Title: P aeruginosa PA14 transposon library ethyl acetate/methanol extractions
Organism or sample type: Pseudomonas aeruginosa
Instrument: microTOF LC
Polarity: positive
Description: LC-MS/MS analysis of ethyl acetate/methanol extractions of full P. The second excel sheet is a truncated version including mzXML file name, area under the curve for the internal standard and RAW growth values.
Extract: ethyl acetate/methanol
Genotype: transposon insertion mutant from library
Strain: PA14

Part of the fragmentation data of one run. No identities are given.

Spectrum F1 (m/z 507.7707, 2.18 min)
M/Z: 110.072,191.081,217.117,226.120,237.115,266.125,314.171,315.175,328.185,345.165,346.155,363.177,473.218,474.210
Relative: 17,35,100,18,18,41,81,18,25,29,24,35,20,62

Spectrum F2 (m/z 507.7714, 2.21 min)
M/Z: 110.072,155.093,191.084,208.109,217.119,235.114,237.116,266.125,314.172,345.169,346.153,363.178,473.228,474.208
Relative: 28,18,18,17,100,16,16,36,77,20,25,41,17,32

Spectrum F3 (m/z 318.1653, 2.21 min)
M/Z: 70.063,120.081,123.116,125.072,130.065,147.111,153.102,181.098,217.132,227.116,244.165,255.111,300.169,301.167
Relative: 15,17,9,18,11,13,15,21,15,42,31,17,100,13

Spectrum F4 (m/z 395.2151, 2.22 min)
M/Z: 70.062,86.094,110.071,155.091,176.078,182.100,199.102,217.115,229.157,249.097,266.124,267.125,322.166,339.204
Relative: 20,20,36,75,17,21,18,28,21,16,100,26,19,16

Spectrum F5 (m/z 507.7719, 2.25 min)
M/Z: 155.093,191.083,217.119,235.117,237.116,266.124,314.173,328.181,345.169,346.157,363.179,446.219,473.226,474.212
Relative: 13,13,100,17,14,31,60,16,18,20,40,14,20,34

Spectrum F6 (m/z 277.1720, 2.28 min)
M/Z: 70.064,84.043,86.096,100.074,130.048,137.076,147.074,169.133,183.150,184.153,211.143,212.148,227.109,244.125
Relative: 45,37,27,15,34,11,29,39,100,12,64,18,23,19

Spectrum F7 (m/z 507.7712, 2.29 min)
M/Z: 208.107,217.117,223.118,235.119,237.118,246.125,266.123,314.170,315.167,345.173,346.156,363.178,474.213,491.241
Relative: 26,100,25,21,31,23,61,69,23,24,38,47,73,23

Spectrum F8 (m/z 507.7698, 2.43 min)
M/Z: 110.074,155.089,181.092,191.081,217.117,237.110,245.132,266.124,300.139,314.171,363.181,473.223,474.211,475.214
Relative: 17,24,32,22,100,23,18,32,25,51,21,25,30,22

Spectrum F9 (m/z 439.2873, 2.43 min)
M/Z: 183.148,185.166,193.143,195.106,211.143,213.129,229.155,230.144,245.121,276.150,286.078,294.144,326.208,328.166
Relative: 48,14,12,18,34,22,100,11,13,12,11,12,26,12

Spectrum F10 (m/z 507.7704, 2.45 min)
M/Z: 70.065,110.074,155.091,180.109,181.097,191.081,217.118,235.119,266.124,314.174,328.175,346.150,363.181,474.213
Relative: 29,90,50,32,28,41,93,36,39,100,31,32,55,68

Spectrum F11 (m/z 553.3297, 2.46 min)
M/Z: 167.074,183.150,210.166,211.144,212.102,229.155,230.157,264.145,309.147,325.185,326.178,344.205,422.223,440.254
Relative: 17,38,17,19,62,100,16,15,19,20,21,24,16,32

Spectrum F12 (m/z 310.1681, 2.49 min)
M/Z: 70.065,84.080,104.051,115.085,120.080,129.106,130.085,147.114,181.095,209.119,217.135,244.167,245.132,300.174
Relative: 49,17,29,16,27,12,28,36,14,10,58,100,14,30

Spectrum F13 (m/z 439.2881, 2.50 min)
M/Z: 70.067,86.093,116.070,183.149,195.070,211.142,212.142,213.118,229.155,230.153,252.062,298.203,308.192,326.212
Relative: 22,18,19,78,12,65,18,13,100,15,12,11,14,70

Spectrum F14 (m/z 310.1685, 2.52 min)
M/Z: 70.063,84.078,104.052,120.079,129.104,130.085,147.112,217.136,218.139,226.149,244.166,245.155,300.174,301.168
Relative: 32,26,22,36,10,13,48,38,9,31,100,11,11,12

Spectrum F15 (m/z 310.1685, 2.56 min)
M/Z: 70.066,84.079,101.103,104.054,120.081,129.100,130.087,147.112,209.132,217.129,226.152,244.164,245.147,300.170
Relative: 27,25,9,17,48,8,15,28,13,34,18,100,9,20

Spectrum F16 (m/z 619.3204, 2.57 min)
M/Z: 120.084,201.098,217.131,226.143,229.109,244.164,245.141,259.095,316.176,358.158,360.194,376.173,391.231,619.324
Relative: 17,20,62,33,19,100,18,15,15,19,21,60,40,20

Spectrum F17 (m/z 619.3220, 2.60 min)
M/Z: 103.048,104.047,147.117,201.105,226.151,244.166,245.162,261.138,376.168,377.179,391.236,488.280,490.242,619.320
Relative: 13,17,16,27,28,100,19,18,25,15,44,25,13,18

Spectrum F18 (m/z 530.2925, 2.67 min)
M/Z: 70.060,127.086,155.079,213.110,217.138,229.155,230.160,284.133,286.178,360.199,366.694,383.223,385.131,386.208
Relative: 16,19,49,15,18,100,19,15,25,12,11,15,14,11

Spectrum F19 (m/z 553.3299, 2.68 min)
M/Z: 70.063,126.049,183.116,200.141,201.139,213.092,229.152,230.160,294.363,307.174,326.207,327.203,357.295,477.170
Relative: 5,6,6,14,8,8,82,12,6,5,100,18,5,6

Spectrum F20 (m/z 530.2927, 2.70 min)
M/Z: 127.086,155.080,217.129,218.142,229.156,230.160,245.130,263.136,284.134,286.180,347.674,371.209,383.230,486.152
Relative: 12,43,7,7,100,11,10,6,5,18,6,8,24,5

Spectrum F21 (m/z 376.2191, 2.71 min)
M/Z: 94.065,102.054,103.061,120.079,168.085,175.107,185.099,186.087,217.134,218.140,227.137,229.152,244.167,245.167
Relative: 8,9,7,27,9,8,15,9,22,9,11,100,14,10

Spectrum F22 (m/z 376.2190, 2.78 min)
M/Z: 86.092,120.082,126.056,171.056,178.028,184.132,195.114,218.131,224.092,229.151,233.103,263.135,264.139,312.165
Relative: 17,26,15,13,16,12,12,12,12,100,24,31,14,12

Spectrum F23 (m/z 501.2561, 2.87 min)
M/Z: 136.071,155.081,183.151,204.141,213.086,217.134,230.114,231.121,233.127,240.165,252.130,261.126,337.219,408.191
Relative: 12,27,46,11,25,17,100,17,20,16,27,13,37,10

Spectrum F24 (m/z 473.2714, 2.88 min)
M/Z: 120.078,147.085,183.142,217.133,218.138,229.155,230.156,234.175,245.133,246.120,248.050,265.109,319.154,464.241
Relative: 18,8,8,39,11,100,22,8,13,9,7,8,9,10

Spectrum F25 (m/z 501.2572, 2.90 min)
M/Z: 70.063,120.083,136.072,155.080,183.151,213.088,217.134,230.114,233.129,252.133,261.123,329.181,337.220,365.211
Relative: 18,26,16,40,60,25,29,100,19,21,17,15,35,19

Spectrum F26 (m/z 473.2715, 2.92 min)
M/Z: 70.063,167.078,172.125,217.135,218.137,229.153,241.121,245.127,260.150,263.136,281.118,282.338,308.158,341.132
Relative: 14,10,10,41,13,100,10,21,11,21,14,14,16,12

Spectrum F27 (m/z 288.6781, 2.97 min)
M/Z: 70.064,81.048,95.058,110.071,111.075,116.067,178.135,183.073,205.150,206.127,207.136,223.153,224.156,251.148
Relative: 17,7,12,100,16,16,46,8,7,8,8,63,17,10

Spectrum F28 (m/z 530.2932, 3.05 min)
M/Z: 70.066,89.027,99.088,120.087,127.088,155.082,227.109,229.153,245.118,248.101,277.143,310.143,371.200,434.160
Relative: 14,11,11,19,23,44,9,100,13,9,10,15,12,11

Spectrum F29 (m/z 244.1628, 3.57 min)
M/Z: 131.057,158.066,159.066,160.071,162.057,172.074,173.079,176.027,183.066,184.078,185.083,200.972,212.129,242.158
Relative: 9,10,100,10,12,62,14,11,14,22,11,12,9,16

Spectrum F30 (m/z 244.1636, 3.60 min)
M/Z: 116.044,130.076,145.070,147.067,159.068,160.067,172.075,173.082,175.062,184.076,185.083,226.119,242.148,244.167
Relative: 4,4,5,6,43,9,28,9,16,11,4,5,6,100

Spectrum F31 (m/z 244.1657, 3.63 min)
M/Z: 131.065,145.054,158.061,159.068,160.071,170.057,172.073,175.064,184.075,185.081,186.093,190.090,198.090,242.146
Relative: 9,15,9,100,11,13,36,22,29,20,11,10,13,11

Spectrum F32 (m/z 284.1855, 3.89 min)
M/Z: 102.092,158.057,159.068,160.081,172.070,175.065,176.068,184.077,186.054,188.070,197.078,198.090,226.114,270.186
Relative: 20,28,74,38,17,46,26,100,49,32,19,64,33,30

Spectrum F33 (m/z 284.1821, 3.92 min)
M/Z: 158.062,159.069,160.071,174.053,175.066,176.069,183.067,184.075,186.057,188.070,198.085,199.062,212.106,240.147
Relative: 26,100,35,31,48,25,31,76,46,28,89,51,28,33

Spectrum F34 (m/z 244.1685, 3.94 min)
M/Z: 147.072,159.068,160.073,168.081,170.040,172.074,173.079,175.061,184.073,185.083,186.087,198.104,242.154,244.170
Relative: 3,79,11,10,2,27,13,4,41,13,10,2,24,100

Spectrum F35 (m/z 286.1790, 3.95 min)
M/Z: 159.066,160.075,172.074,174.053,175.061,184.073,185.081,186.062,188.066,198.094,199.093,212.104,284.195,286.177
Relative: 35,17,23,11,38,47,17,19,23,53,19,15,19,100

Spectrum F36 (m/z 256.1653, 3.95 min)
M/Z: 132.044,156.080,158.059,159.068,160.071,162.057,172.073,175.063,183.066,184.074,186.054,198.091,199.094,216.130
Relative: 12,9,18,14,12,18,23,47,28,45,41,100,13,9

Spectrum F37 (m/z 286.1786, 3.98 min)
M/Z: 159.066,160.074,162.053,172.075,175.065,183.066,184.074,185.081,186.059,188.067,198.087,201.074,226.124,286.180
Relative: 33,28,17,17,18,29,33,18,11,22,32,10,11,100

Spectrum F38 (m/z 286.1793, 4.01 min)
M/Z: 159.070,160.076,162.057,172.072,175.059,183.066,184.075,186.060,188.069,198.092,199.094,200.077,212.105,286.179
Relative: 32,46,10,19,28,13,21,20,13,59,15,11,10,100

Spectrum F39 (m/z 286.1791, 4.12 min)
M/Z: 146.060,147.068,158.059,159.068,160.072,162.052,172.074,174.056,175.061,183.067,184.075,186.058,198.090,286.180
Relative: 10,12,14,47,10,25,16,11,19,12,36,19,52,100

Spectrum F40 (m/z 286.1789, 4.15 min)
M/Z: 146.056,158.061,159.067,175.060,176.070,183.067,184.076,185.084,186.058,198.092,199.095,212.105,284.205,286.179
Relative: 11,8,25,17,12,10,31,9,22,45,8,10,9,100

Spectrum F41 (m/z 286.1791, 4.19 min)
M/Z: 159.066,162.055,172.077,175.061,183.069,184.074,185.079,188.067,198.091,200.077,212.106,240.139,284.199,286.180
Relative: 31,22,18,25,10,35,16,11,69,8,9,8,7,100

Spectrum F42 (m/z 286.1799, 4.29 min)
M/Z: 158.061,159.065,160.074,162.055,172.076,175.062,183.067,184.075,185.080,186.065,198.089,199.095,240.136,286.180
Relative: 9,37,11,18,17,22,9,42,11,15,44,9,8,100

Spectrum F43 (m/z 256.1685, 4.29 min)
M/Z: 146.060,147.066,159.067,160.068,172.074,175.061,184.077,185.079,186.056,188.075,198.091,200.075,202.088,256.170
Relative: 9,9,52,21,27,50,54,35,100,12,8,9,7,65

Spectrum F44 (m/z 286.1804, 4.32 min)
M/Z: 158.059,159.067,162.053,172.074,174.056,175.062,183.068,184.075,185.082,186.060,198.090,199.095,212.107,286.179
Relative: 16,49,13,28,9,19,12,56,11,11,57,8,12,100

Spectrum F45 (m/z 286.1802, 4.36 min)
M/Z: 158.060,159.067,162.056,172.077,175.062,183.066,184.074,185.082,186.066,198.091,199.094,200.075,240.138,286.180
Relative: 14,50,16,18,30,18,51,18,15,62,10,9,9,100

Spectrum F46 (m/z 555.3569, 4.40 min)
M/Z: 172.074,198.091,230.122,243.244,244.120,270.186,271.190,272.202,284.201,285.205,286.180,287.187,288.188,385.844
Relative: 5,6,4,4,4,100,11,22,4,4,39,6,6,5

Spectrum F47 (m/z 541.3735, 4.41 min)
M/Z: 159.061,184.074,270.185,271.189,272.201,273.209,274.187,286.179
Relative: 3,3,100,13,39,4,4,3

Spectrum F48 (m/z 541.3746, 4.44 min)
M/Z: 185.062,270.186,271.188,272.200,273.206,286.180
Relative: 2,100,16,52,6,5

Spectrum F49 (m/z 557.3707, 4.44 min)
M/Z: 162.057,185.077,268.178,270.185,271.192,272.199,273.203,286.179,287.185,288.194,289.201,298.202,506.714,545.912
Relative: 6,4,5,100,26,67,7,87,9,34,7,5,6,5

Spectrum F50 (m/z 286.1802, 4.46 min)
M/Z: 146.058,158.059,159.067,160.070,162.053,172.077,175.062,176.070,183.067,184.074,185.080,186.080,198.091,286.181
Relative: 12,21,73,10,19,30,36,12,25,40,12,17,59,100

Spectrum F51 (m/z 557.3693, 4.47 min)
M/Z: 159.075,184.070,186.086,198.091,248.140,270.184,271.184,272.201,273.213,286.180,287.187,288.191,289.200,326.010
Relative: 5,3,3,5,3,100,22,36,4,46,13,25,7,3

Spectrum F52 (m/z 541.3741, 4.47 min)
M/Z: 159.076,270.186,271.188,272.197,273.204,286.179
Relative: 4,100,18,27,3,4

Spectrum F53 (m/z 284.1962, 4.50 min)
M/Z: 158.060,159.067,160.076,162.055,172.075,174.055,175.062,183.068,184.076,185.084,186.058,198.090,212.105,284.200
Relative: 35,57,19,31,33,15,32,32,98,15,33,100,16,26

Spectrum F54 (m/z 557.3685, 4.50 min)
M/Z: 184.075,244.130,268.179,270.183,271.188,272.202,273.207,274.199,284.194,286.182,287.178,288.195,289.200,368.038
Relative: 11,4,4,100,30,64,6,4,7,54,22,56,13,6

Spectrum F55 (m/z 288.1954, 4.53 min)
M/Z: 158.060,159.068,162.056,172.076,175.061,176.068,183.069,184.076,185.081,186.081,188.070,198.091,286.181,288.198
Relative: 11,40,12,16,15,6,6,16,7,8,6,22,39,100

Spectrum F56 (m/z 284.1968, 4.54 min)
M/Z: 158.060,159.066,162.055,172.075,175.063,176.071,183.068,184.076,185.081,186.057,198.091,212.107,226.122,240.137
Relative: 36,48,29,48,23,14,27,90,28,54,100,14,14,18

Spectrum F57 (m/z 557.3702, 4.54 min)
M/Z: 146.058,174.060,203.092,212.111,270.187,271.195,272.201,273.208,286.180,287.185,288.195,317.232,331.176,530.197
Relative: 6,3,3,3,100,17,49,10,79,19,38,3,3,3

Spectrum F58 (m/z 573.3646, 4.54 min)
M/Z: 132.045,146.063,175.064,198.082,201.108,270.191,272.185,284.199,286.180,287.184,288.192,289.195,298.221,460.294
Relative: 3,3,5,5,3,3,3,8,100,28,39,8,4,3

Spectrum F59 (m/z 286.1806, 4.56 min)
M/Z: 158.060,159.068,160.074,162.055,172.076,175.063,183.068,184.076,185.083,186.067,198.092,212.108,284.202,286.182
Relative: 19,64,12,18,27,25,19,53,14,10,58,10,16,100

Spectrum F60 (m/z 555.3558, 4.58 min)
M/Z: 159.066,185.082,270.186,271.193,272.200,273.206,284.202,285.204,286.180,287.185,288.191,289.209,445.980,552.606
Relative: 3,7,100,22,20,8,13,4,51,5,3,3,2,2

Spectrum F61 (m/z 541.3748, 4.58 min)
M/Z: 185.085,270.187,271.189,272.201,273.207
Relative: 3,100,16,38,4

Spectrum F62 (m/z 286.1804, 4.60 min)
M/Z: 146.060,158.060,159.068,162.055,172.076,175.062,183.069,184.075,185.085,188.071,198.092,199.095,284.202,286.183
Relative: 8,9,49,15,23,24,15,33,8,11,57,10,15,100

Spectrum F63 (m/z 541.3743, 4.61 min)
M/Z: 270.186,271.190,272.201,273.208
Relative: 100,16,57,5

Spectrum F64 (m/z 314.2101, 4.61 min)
M/Z: 158.058,159.068,172.077,175.062,184.074,185.085,188.068,189.073,196.076,198.082,216.103,224.108,312.200,314.210
Relative: 15,50,20,24,80,25,21,14,26,18,16,22,35,100

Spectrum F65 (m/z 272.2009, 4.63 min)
M/Z: 158.058,159.068,160.071,168.082,172.077,173.082,184.075,185.082,186.089,198.092,270.186,272.202
Relative: 1,34,4,1,17,3,11,4,3,1,13,100

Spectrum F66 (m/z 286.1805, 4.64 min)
M/Z: 158.060,159.068,162.055,172.077,174.055,175.063,183.068,184.075,185.081,186.060,188.071,198.092,199.096,286.182
Relative: 14,48,11,17,13,43,15,49,13,22,12,58,13,100

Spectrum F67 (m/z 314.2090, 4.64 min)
M/Z: 158.058,159.067,160.070,172.074,175.061,183.068,184.077,185.080,196.072,198.089,213.114,216.102,312.192,314.211
Relative: 42,64,15,31,22,16,100,27,15,20,16,21,27,95

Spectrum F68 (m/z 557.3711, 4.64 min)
M/Z: 174.045,198.091,247.077,270.185,271.197,272.199,273.205,274.178,284.211,286.179,287.183,288.195,289.197,301.359
Relative: 3,5,3,44,7,100,13,4,4,66,15,21,6,4

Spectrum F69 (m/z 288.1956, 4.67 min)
M/Z: 146.059,147.066,158.060,159.068,162.054,172.076,175.063,176.067,184.075,186.068,188.069,198.092,286.181,288.197
Relative: 4,3,5,28,6,9,19,5,10,6,5,9,21,100

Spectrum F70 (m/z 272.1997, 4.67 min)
M/Z: 158.056,159.068,160.071,168.079,170.087,172.076,173.081,175.059,184.073,185.082,186.086,188.073,270.186,272.201
Relative: 2,27,4,2,1,21,4,4,18,9,4,3,33,100

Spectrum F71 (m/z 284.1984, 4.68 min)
M/Z: 146.060,158.058,159.068,172.077,174.056,175.063,176.068,183.068,184.074,185.081,186.057,188.072,198.091,284.200
Relative: 45,14,52,32,30,100,15,29,92,20,95,24,94,44

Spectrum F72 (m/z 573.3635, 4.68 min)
M/Z: 284.205,286.179,287.183,288.196,289.198
Relative: 3,39,6,100,14

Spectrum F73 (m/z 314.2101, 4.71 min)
M/Z: 158.058,159.068,160.072,162.058,172.077,175.058,176.068,184.075,188.073,196.079,198.090,199.094,312.198,314.211
Relative: 19,66,11,8,22,21,9,28,9,8,11,9,11,100

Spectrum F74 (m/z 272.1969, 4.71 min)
M/Z: 130.063,158.052,159.068,160.073,168.074,172.075,173.075,175.067,184.075,185.083,186.060,188.071,270.187,272.200
Relative: 6,5,35,4,4,25,6,18,53,23,9,8,40,100

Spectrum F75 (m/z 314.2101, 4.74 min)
M/Z: 146.056,159.067,162.054,172.077,175.063,183.066,184.074,185.081,186.087,188.068,198.092,216.096,296.202,314.210
Relative: 15,57,10,51,38,17,27,21,17,15,12,10,10,100

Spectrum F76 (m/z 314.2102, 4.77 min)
M/Z: 146.061,158.058,159.067,160.072,162.053,172.076,173.079,175.059,184.074,185.082,186.091,196.076,198.090,314.211
Relative: 14,13,44,13,14,35,10,29,37,10,13,13,15,100

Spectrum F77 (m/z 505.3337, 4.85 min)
M/Z: 87.078,100.017,107.085,108.090,109.100,111.113,135.116,153.126,154.125,171.135,189.142,231.016,260.165,399.167
Relative: 5,8,6,7,6,9,20,100,5,31,5,5,6,7

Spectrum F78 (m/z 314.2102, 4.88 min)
M/Z: 146.060,158.061,159.067,160.074,162.054,172.077,174.056,175.062,183.067,184.075,185.082,198.091,312.204,314.211
Relative: 11,19,40,13,11,36,15,19,14,92,17,13,15,100

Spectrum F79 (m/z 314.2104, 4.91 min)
M/Z: 158.059,159.067,160.072,172.076,174.055,175.061,176.072,184.073,185.081,188.069,196.075,198.089,312.220,314.211
Relative: 11,40,12,25,9,25,9,22,8,10,8,12,9,100

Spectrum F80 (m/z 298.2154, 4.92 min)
M/Z: 159.068,160.073,168.078,172.072,175.063,183.066,184.075,185.084,186.084,198.092,210.088,212.103,296.198,298.216
Relative: 38,9,4,13,5,10,27,12,5,8,8,4,20,100

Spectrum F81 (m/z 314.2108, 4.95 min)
M/Z: 146.058,158.061,159.067,160.074,162.055,172.076,174.054,175.062,176.071,184.075,188.073,198.089,216.099,314.211
Relative: 10,9,30,7,7,21,7,20,7,15,12,8,8,100

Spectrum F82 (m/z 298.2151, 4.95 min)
M/Z: 146.054,159.068,160.068,172.076,173.084,183.065,184.074,185.082,186.092,198.092,199.096,210.091,296.203,298.217
Relative: 2,17,5,11,2,3,30,16,9,5,2,4,7,100

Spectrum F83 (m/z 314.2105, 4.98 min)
M/Z: 159.066,160.072,162.054,172.076,173.079,174.056,175.061,184.073,186.089,188.069,198.092,212.107,312.223,314.213
Relative: 40,13,9,31,9,12,20,17,8,16,17,8,13,100

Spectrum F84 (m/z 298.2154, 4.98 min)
M/Z: 159.068,160.072,168.081,172.077,173.083,184.075,185.082,186.090,198.089,199.095,210.094,228.137,296.202,298.218
Relative: 19,3,4,14,4,36,15,7,3,1,2,1,4,100

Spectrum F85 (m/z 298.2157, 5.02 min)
M/Z: 159.067,160.072,168.080,172.076,183.071,184.075,185.084,186.087,198.090,199.094,210.091,211.093,296.202,298.217
Relative: 13,2,3,13,1,33,14,7,3,2,2,2,4,100

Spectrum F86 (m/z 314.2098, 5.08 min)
M/Z: 146.061,158.062,159.067,172.075,174.054,175.062,176.066,184.073,185.082,188.072,189.074,198.091,312.229,314.212
Relative: 12,9,26,18,11,36,6,13,8,17,7,15,19,100

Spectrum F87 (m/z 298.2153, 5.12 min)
M/Z: 159.068,160.070,168.079,170.058,172.076,173.082,175.062,184.074,185.084,186.087,198.088,199.098,242.153,298.219
Relative: 15,4,3,1,11,6,2,34,18,9,3,2,1,100

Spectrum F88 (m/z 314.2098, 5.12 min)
M/Z: 146.060,147.065,159.069,162.054,172.074,175.062,176.067,183.065,184.075,186.064,188.073,198.091,312.227,314.213
Relative: 12,5,42,7,16,34,6,5,15,7,13,19,35,100

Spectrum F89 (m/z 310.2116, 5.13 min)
M/Z: 158.058,159.067,160.077,172.076,175.065,184.076,186.080,188.069,196.086,198.088,210.090,224.103,284.206,310.215
Relative: 13,100,15,78,24,63,18,14,11,36,34,16,11,65

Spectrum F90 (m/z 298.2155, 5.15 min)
M/Z: 146.058,158.058,159.067,160.071,168.079,172.076,173.078,184.075,185.082,186.087,198.091,212.109,298.217
Relative: 1,1,13,2,6,11,1,39,21,7,6,1,100

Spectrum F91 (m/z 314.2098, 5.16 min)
M/Z: 146.059,159.068,160.072,172.074,174.051,175.062,183.070,184.074,185.082,188.071,198.092,199.096,312.228,314.212
Relative: 17,37,11,22,11,20,6,17,7,15,28,11,29,100
